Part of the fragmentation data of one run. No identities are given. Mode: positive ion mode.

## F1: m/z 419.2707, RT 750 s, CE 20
{81.924:0.04|155.006:0.46|159.002:0.04|177.022:0.25|182.921:0.04|184.100:0.22|207.167:0.19|208.047:0.04|232.182:0.04|255.924:0.04|274.941:0.04|277.103:0.04|287.982:0.04|315.791:0.04|333.159:0.21|383.329:0.04|407.320:0.04|419.270:1.00}

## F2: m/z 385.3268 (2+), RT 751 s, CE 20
{43.054:0.53|46.280:0.12|49.206:0.12|50.478:0.12|52.953:0.12|74.336:0.12|77.578:0.12|80.385:0.12|155.157:0.12|160.954:0.12|173.060:0.68|173.807:0.12|176.403:0.12|184.069:0.69|223.175:0.12|225.412:0.12|236.238:0.33|241.517:1.00|251.059:0.12|283.264:0.37|289.031:0.40|305.203:0.46}

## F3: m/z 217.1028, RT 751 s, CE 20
{43.018:0.64|45.034:0.39|73.046:0.89|75.024:1.00|169.032:0.48}

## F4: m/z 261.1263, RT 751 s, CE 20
{49.908:0.07|63.021:0.07|89.000:0.40|99.073:0.07|100.930:0.46|119.993:0.46|142.115:0.07|151.022:0.54|179.826:0.07|255.135:0.07|255.878:0.07|261.129:1.00}

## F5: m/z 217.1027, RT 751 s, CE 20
{43.030:0.16|56.048:1.00|70.958:0.54|109.085:0.16|109.997:0.16|119.841:0.16|139.077:0.16}

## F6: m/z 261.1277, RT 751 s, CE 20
{57.033:0.82|57.993:0.20|95.096:0.20|116.997:0.77|133.011:0.93|155.959:0.77|183.034:1.00}

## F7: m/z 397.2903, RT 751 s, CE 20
{43.058:0.59|45.033:0.89|57.071:0.39|61.038:0.62|71.086:1.00|85.100:0.45|124.996:0.82|131.086:0.64|133.085:0.55|161.132:0.42|165.090:0.52|168.752:0.42|176.829:0.48|184.072:0.93|203.177:0.48|209.121:0.65|215.176:0.57|220.203:0.48|264.258:0.75|311.153:0.33|323.180:0.33|337.202:0.39}

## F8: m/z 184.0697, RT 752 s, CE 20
{45.032:0.92|124.840:0.19|125.002:1.00}

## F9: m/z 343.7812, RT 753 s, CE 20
{67.054:0.43|82.053:0.09|87.997:0.09|109.075:0.09|116.140:0.09|125.000:0.55|184.071:1.00|226.096:0.33|226.792:0.09|256.265:0.51|258.101:0.09|264.264:0.95|265.267:0.30|283.246:0.09|322.756:0.09}

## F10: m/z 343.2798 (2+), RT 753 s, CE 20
{41.038:0.96|43.053:0.47|46.942:0.09|47.322:0.09|51.364:0.09|54.223:0.09|55.054:0.54|56.781:0.09|60.080:0.48|61.102:0.09|93.068:0.34|95.086:0.46|124.998:0.45|184.072:0.69|185.076:0.49|236.235:0.36|239.197:0.36|264.263:1.00|265.397:0.12|285.276:0.29|317.177:0.23|345.170:0.32}

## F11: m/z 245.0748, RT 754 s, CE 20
{44.123:0.24|44.136:0.24|52.572:0.24|67.407:0.24|88.153:0.24|103.052:0.73|153.209:0.24|155.486:0.24|170.056:1.00|209.510:0.24|213.436:0.24|219.113:0.24|236.624:0.24}

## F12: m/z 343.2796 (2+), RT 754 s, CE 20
{43.053:0.48|43.559:0.07|44.057:0.44|46.036:0.31|46.555:0.07|51.060:0.07|55.059:0.10|58.063:0.11|71.073:0.33|76.666:0.07|79.053:0.40|98.104:0.47|103.467:0.39|124.997:0.41|127.051:0.49|184.070:1.00|222.216:0.29|257.263:0.31|264.262:0.88|282.287:0.28|305.154:0.27|347.606:0.13}

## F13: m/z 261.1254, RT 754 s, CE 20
{85.015:0.24|115.051:1.00|144.040:0.84|183.010:0.24|239.807:0.24}

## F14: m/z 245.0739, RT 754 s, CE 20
{41.038:1.00|43.054:0.89|45.033:0.54|47.784:0.13|53.570:0.13|56.169:0.13|61.042:0.62|63.529:0.13|64.091:0.13|69.959:0.13|71.086:0.42|90.946:0.52|145.087:0.72|182.072:0.72}

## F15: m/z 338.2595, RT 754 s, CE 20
{43.054:0.70|67.054:0.61|68.295:0.13|70.231:0.13|78.004:0.13|83.085:1.00|116.060:0.77|128.545:0.13|153.124:0.54|156.886:0.59|170.151:0.35|172.422:0.13|189.964:0.86|198.852:0.13|210.154:0.24|213.884:0.13|240.287:0.13|257.225:0.49|260.127:0.45|265.007:0.18|291.013:0.18|338.262:0.97}

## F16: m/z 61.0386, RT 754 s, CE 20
{51.549:1.00|56.018:1.00}

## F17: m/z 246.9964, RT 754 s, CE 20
{51.939:0.59|55.018:0.92|76.022:1.00|98.046:0.18|98.113:0.18|109.098:0.18|126.978:0.82|133.098:0.18|147.120:0.94|203.108:0.18}

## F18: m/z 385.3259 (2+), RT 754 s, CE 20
{43.452:0.08|46.493:0.08|82.061:0.08|87.593:0.08|104.054:0.31|124.997:0.24|132.090:0.46|158.242:0.08|184.070:1.00|206.784:0.08|230.366:0.08|253.831:0.08|256.006:0.27|258.993:0.08|275.765:0.08|282.059:0.22|283.224:0.37|303.058:0.30|315.062:0.20|316.691:0.08|317.500:0.16|394.780:0.41}

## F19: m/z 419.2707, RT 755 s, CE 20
{53.038:0.07|55.053:0.18|90.111:0.02|91.102:0.02|94.075:0.02|102.924:0.02|109.098:0.20|137.096:0.09|147.116:0.07|161.095:0.10|173.194:0.02|184.071:0.05|190.228:0.02|199.868:0.02|225.001:0.09|243.209:0.11|247.155:0.10|318.169:0.07|329.225:0.09|358.794:0.12|402.288:0.08|419.271:1.00}

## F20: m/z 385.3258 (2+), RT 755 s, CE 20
{43.053:0.23|55.055:0.26|55.481:0.06|57.878:0.06|83.940:0.06|104.078:0.06|108.783:0.06|111.688:0.06|113.457:0.06|119.789:0.06|135.336:0.06|135.978:0.14|174.973:0.18|177.406:0.06|180.955:0.35|181.567:0.06|184.072:1.00|199.815:0.06|217.464:0.06|238.002:0.25|247.130:0.35|375.120:0.17}

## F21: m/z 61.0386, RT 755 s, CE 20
{41.192:1.00|44.647:1.00|54.235:1.00|54.829:1.00}

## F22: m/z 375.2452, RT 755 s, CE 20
{43.053:0.13|57.068:0.22|118.144:0.03|126.882:0.03|131.086:0.14|173.021:0.11|173.137:0.12|177.161:0.10|190.849:0.03|190.953:0.03|200.066:0.13|230.194:0.03|242.741:0.03|246.927:0.03|304.712:0.03|307.055:0.11|330.139:0.03|331.861:0.03|375.246:1.00}

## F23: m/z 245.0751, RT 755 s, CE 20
{43.052:0.74|56.942:1.00|73.047:0.57|107.916:0.17|116.890:0.17|148.969:0.96|168.021:0.17|197.017:0.17|229.086:0.78}

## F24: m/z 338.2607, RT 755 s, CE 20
{44.057:0.25|57.033:0.32|154.131:0.05|216.198:0.05|227.763:0.05|262.324:0.05|286.914:0.05|304.312:0.19|338.264:1.00}

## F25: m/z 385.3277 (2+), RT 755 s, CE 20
{45.032:0.21|51.709:0.06|53.038:0.31|53.386:0.06|55.053:0.49|57.071:0.46|60.634:0.13|61.186:0.06|81.068:0.32|103.050:0.26|106.074:0.21|123.114:0.16|149.021:0.27|156.014:0.21|163.982:0.08|184.071:1.00|264.264:0.40|329.021:0.31|385.326:0.26|420.301:0.22|424.235:0.08|493.073:0.08}

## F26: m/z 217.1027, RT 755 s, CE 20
{43.016:0.43|87.043:0.56|118.994:1.00|158.081:0.64|158.095:0.60|169.051:0.45|217.101:0.12}

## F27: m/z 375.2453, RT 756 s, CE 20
{41.038:0.19|158.943:0.02|163.973:0.09|194.003:0.05|221.128:0.12|249.111:0.09|263.156:0.04|269.243:0.07|269.268:0.09|289.034:0.02|337.029:0.02|357.101:0.02|357.684:0.02|375.244:1.00}

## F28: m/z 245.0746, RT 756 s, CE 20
{41.039:0.33|45.159:0.21|50.764:0.21|53.000:0.51|59.739:0.21|69.210:0.21|108.928:0.21|116.060:0.91|134.941:0.21|138.403:0.21|143.569:0.26|167.927:0.21|173.135:1.00|191.009:0.21|236.083:0.21}

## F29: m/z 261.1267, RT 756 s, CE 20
{56.048:0.84|69.978:0.18|93.078:0.18|107.998:0.18|115.055:0.72|119.000:0.86|136.028:0.74|169.031:1.00|188.149:0.62|213.237:0.70|217.108:0.82|226.915:0.18|245.157:0.18|261.127:0.40}

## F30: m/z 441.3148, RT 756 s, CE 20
{44.015:0.22|45.033:0.28|58.073:1.00|98.982:0.08|108.888:0.08|117.068:0.35|133.061:0.25|146.105:0.32|159.126:0.33|187.873:0.08|206.012:0.08|206.947:0.08|209.110:0.19|232.049:0.30|244.213:0.08|246.974:0.08|263.298:0.08|268.231:0.23|319.194:0.36|319.301:0.08|410.316:0.31|424.395:0.56}

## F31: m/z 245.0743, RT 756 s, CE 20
{42.504:0.13|43.056:0.76|43.319:0.13|46.189:0.13|47.842:0.13|85.697:0.13|110.313:0.14|121.239:0.13|121.849:0.13|156.173:1.00|161.096:0.43|172.063:0.60|187.113:0.67|200.700:0.13|202.871:0.56|240.318:0.13}

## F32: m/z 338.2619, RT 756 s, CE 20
{63.662:0.07|65.181:0.07|71.212:0.07|73.668:0.07|75.181:0.07|78.281:0.07|86.292:0.07|92.993:0.07|105.497:0.07|113.646:0.07|123.240:0.07|133.031:0.07|145.250:0.07|167.325:0.07|168.920:0.22|172.335:0.07|174.272:0.07|184.888:0.32|187.240:0.07|280.113:0.28|281.105:0.17|338.262:1.00}

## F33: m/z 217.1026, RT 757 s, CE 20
{70.959:0.51|77.038:0.51|77.888:0.13|121.103:1.00|135.026:0.85|140.998:0.59|178.056:0.13}

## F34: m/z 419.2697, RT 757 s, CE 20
{55.053:0.06|105.026:0.06|108.980:0.06|115.869:0.06|149.021:0.24|152.113:0.25|157.074:0.23|170.913:0.23|172.989:0.20|199.019:0.38|213.974:0.06|217.026:0.31|240.928:0.06|245.185:0.31|266.250:0.31|268.032:0.06|270.913:0.15|283.201:0.06|287.801:0.06|297.935:0.06|299.973:0.06|419.271:1.00}

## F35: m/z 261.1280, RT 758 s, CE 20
{53.038:0.11|107.960:0.28|115.951:0.08|116.925:0.32|156.930:0.07|187.059:0.07|219.135:0.35|237.113:0.34|261.128:1.00}

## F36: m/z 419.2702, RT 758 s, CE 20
{57.070:0.16|71.090:0.12|72.909:0.03|81.069:0.15|149.134:0.16|158.833:0.08|171.058:0.18|186.004:0.04|191.138:0.11|191.183:0.03|199.021:0.14|218.890:0.03|245.034:0.03|296.102:0.12|299.856:0.03|344.759:0.03|390.032:0.03|398.145:0.10|402.266:0.11|405.393:0.03|419.272:1.00}

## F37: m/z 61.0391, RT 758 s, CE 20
{40.359:1.00|47.177:1.00|51.024:1.00|53.967:1.00|56.948:1.00}

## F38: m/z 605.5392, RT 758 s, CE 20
{43.053:0.57|62.919:0.10|80.047:0.48|137.055:0.60|146.818:0.10|165.088:0.55|177.103:0.10|274.821:0.10|330.893:0.10|398.035:0.10|428.160:0.10|469.989:0.10|471.455:0.10|477.193:0.24|524.284:0.37|532.539:0.10|551.028:0.10|560.245:0.10|567.946:0.10|599.361:0.56|603.526:0.54|605.542:1.00}

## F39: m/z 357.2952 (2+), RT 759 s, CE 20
{43.057:0.21|44.048:0.66|47.218:0.16|50.086:0.16|59.165:0.48|74.988:0.16|81.481:0.16|89.239:0.16|93.713:0.16|114.063:0.82|123.042:0.52|147.111:0.71|184.067:1.00|209.854:0.61|212.869:0.46|219.062:0.52|264.260:0.82|276.160:0.70|276.181:0.82|281.220:0.27|291.025:0.68|317.105:0.88}

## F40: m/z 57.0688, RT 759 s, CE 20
{48.538:1.00}

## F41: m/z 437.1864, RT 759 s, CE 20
{53.038:0.21|57.070:0.38|57.079:0.23|73.954:0.05|121.029:0.41|151.074:0.20|165.213:0.05|184.074:0.39|242.020:0.19|242.903:0.05|243.847:0.05|265.249:0.23|265.256:0.19|273.910:0.09|292.120:0.05|297.214:0.05|325.027:0.05|346.169:0.19|348.822:0.05|379.156:0.26|401.254:0.10|437.185:1.00}

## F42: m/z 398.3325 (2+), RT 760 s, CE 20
{41.039:0.70|43.053:0.71|45.033:1.00|55.018:0.33|57.068:0.47|58.073:0.33|59.047:0.38|60.044:0.51|61.039:0.32|71.084:0.48|73.028:0.42|85.100:0.31|118.084:0.30|133.085:0.43|177.111:0.28|184.070:0.64|210.118:0.24|263.558:0.23|264.262:0.52|271.149:0.28|271.201:0.25|353.216:0.43}

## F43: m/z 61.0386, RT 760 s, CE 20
{42.018:1.00|47.149:1.00|48.749:1.00|49.801:1.00|50.445:1.00|55.502:1.00}

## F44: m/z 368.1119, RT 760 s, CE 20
{118.099:0.08|129.067:0.16|145.967:0.08|147.117:0.38|149.130:0.34|150.945:0.08|158.968:0.59|161.053:0.10|171.136:0.27|174.056:0.08|177.159:0.33|184.071:0.31|188.046:0.32|203.069:0.53|213.157:0.32|255.054:0.08|265.302:0.17|288.153:1.00|291.704:0.24|318.178:0.29|349.327:0.09}

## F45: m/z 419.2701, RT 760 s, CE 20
{123.113:0.20|131.936:0.10|144.095:0.14|164.037:0.18|170.947:0.18|178.999:0.21|184.070:0.15|185.006:0.18|197.131:0.09|199.034:0.18|207.175:0.11|217.031:0.13|242.027:0.09|245.184:0.45|264.260:0.24|287.710:0.21|334.165:0.06|335.078:0.19|338.869:0.10|353.259:0.12|359.210:0.23|419.268:1.00}

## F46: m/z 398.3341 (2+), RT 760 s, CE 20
{41.039:0.57|43.053:0.90|44.057:0.20|45.033:0.87|55.052:0.27|57.068:0.54|61.038:0.37|71.085:0.42|72.073:0.14|89.060:0.22|91.054:0.15|98.982:0.21|121.062:0.17|124.995:0.21|147.079:0.20|184.071:1.00|189.021:0.18|198.088:0.21|236.237:0.20|262.248:0.42|263.252:0.15|264.265:0.58}

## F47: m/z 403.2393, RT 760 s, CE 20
{49.013:0.06|89.100:0.06|94.997:0.06|104.894:0.06|134.168:0.06|173.976:0.11|184.070:0.37|196.853:0.06|247.024:0.26|259.294:0.06|307.787:0.06|345.209:0.18|347.877:0.06|349.233:0.06|360.340:0.06|362.444:0.06|366.314:0.27|367.328:0.25|368.145:0.06|393.407:0.06|403.242:1.00}

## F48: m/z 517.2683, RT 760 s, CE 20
{94.961:0.04|118.958:0.04|139.143:0.27|184.069:0.24|210.799:0.04|255.152:0.04|258.080:0.04|263.234:0.11|298.842:0.04|315.174:0.19|315.344:0.04|326.397:0.04|329.928:0.04|337.268:0.11|341.237:1.00|386.727:0.28|389.024:0.04|391.838:0.04|407.234:0.09|469.123:0.15|500.326:0.11|517.271:0.14}

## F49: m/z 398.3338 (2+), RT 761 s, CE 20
{41.038:0.33|42.042:0.33|45.032:0.63|46.035:0.25|57.069:0.67|60.082:0.22|61.038:0.28|69.069:0.36|71.083:0.51|77.038:0.32|122.972:0.29|133.083:0.49|184.070:1.00|221.081:0.30|247.199:0.26|262.249:0.26|264.266:0.38|320.113:0.25|381.187:0.27|389.284:0.22|400.129:0.24|458.429:0.27}

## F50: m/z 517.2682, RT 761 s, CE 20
{85.971:0.05|98.126:0.05|117.012:0.05|118.157:0.05|123.042:0.25|146.887:0.05|176.056:0.26|207.798:0.05|266.085:0.05|309.947:0.05|318.223:0.05|341.241:1.00|342.243:0.26|353.310:0.05|412.960:0.05|426.312:0.16|428.082:0.05|501.543:0.05|517.265:0.20}

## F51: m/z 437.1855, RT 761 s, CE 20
{47.037:0.11|120.078:0.11|131.873:0.11|155.004:0.44|238.973:0.46|247.003:0.38|262.905:0.11|269.006:0.52|272.169:0.49|272.988:0.65|281.110:0.98|304.016:0.11|310.082:0.33|313.806:0.11|339.285:0.48|392.229:0.62|437.182:1.00}

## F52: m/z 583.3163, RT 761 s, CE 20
{48.947:0.18|85.898:0.18|124.851:0.18|161.148:0.18|165.165:0.18|235.104:0.18|257.132:0.18|264.263:0.73|294.961:0.65|299.277:0.18|305.976:0.18|341.298:0.96|353.845:0.18|368.157:0.18|407.313:0.18|485.053:0.18|514.922:0.18|531.252:0.92|565.298:0.55|581.412:1.00}

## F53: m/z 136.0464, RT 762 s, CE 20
{45.091:0.90|46.324:0.90|47.149:0.90|82.547:1.00|103.639:0.90|114.630:0.90|130.491:0.90}

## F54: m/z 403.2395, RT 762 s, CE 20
{59.072:0.09|62.980:0.66|118.084:0.09|131.906:0.09|184.068:0.84|185.887:0.38|245.917:0.24|305.338:0.09|325.055:0.42|346.991:0.18|403.240:1.00}

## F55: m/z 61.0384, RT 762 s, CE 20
{44.622:1.00|51.644:1.00|51.990:1.00}

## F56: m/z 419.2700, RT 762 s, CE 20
{64.983:0.06|69.068:0.29|74.952:0.21|76.893:0.06|102.895:0.06|124.997:0.19|184.070:0.31|194.953:0.06|218.992:0.31|228.157:0.06|262.254:0.18|294.338:0.06|300.156:0.27|302.696:0.06|315.889:0.20|326.026:0.19|348.408:0.06|390.467:0.06|416.789:0.06|419.271:1.00}

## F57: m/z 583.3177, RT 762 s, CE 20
{60.038:0.05|81.069:0.21|91.860:0.05|109.903:0.05|116.941:0.05|121.099:0.26|151.003:0.05|155.008:0.26|156.983:0.16|164.935:0.17|203.063:0.05|204.951:0.06|209.760:0.05|309.809:0.05|310.141:0.16|312.899:0.05|313.138:0.24|319.334:0.05|341.298:1.00|444.984:0.17|480.095:0.25|581.352:0.20}

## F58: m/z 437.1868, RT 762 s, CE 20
{98.983:0.48|162.802:0.10|222.085:0.26|241.880:0.10|271.786:0.10|272.746:0.10|334.163:0.40|338.190:0.40|378.415:0.10|419.250:0.31|437.187:1.00}

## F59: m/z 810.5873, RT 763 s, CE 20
{124.997:0.08|184.070:1.00|185.072:0.04|186.072:0.05|749.497:0.04|810.589:0.05}

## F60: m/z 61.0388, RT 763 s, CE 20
{43.003:1.00|58.501:1.00}

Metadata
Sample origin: Homo sapiens
Mass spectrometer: Bruker TIMS tof MS
Extract: untreated raw urine
Material: urine
This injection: sample source: Urine; chromatography: Reversed phase; Bruker Intensity Solo 1.8 C18-2 (2.1 × 100 mm 1.8 μm 90 Å); factor: Metabolite peak Area
Data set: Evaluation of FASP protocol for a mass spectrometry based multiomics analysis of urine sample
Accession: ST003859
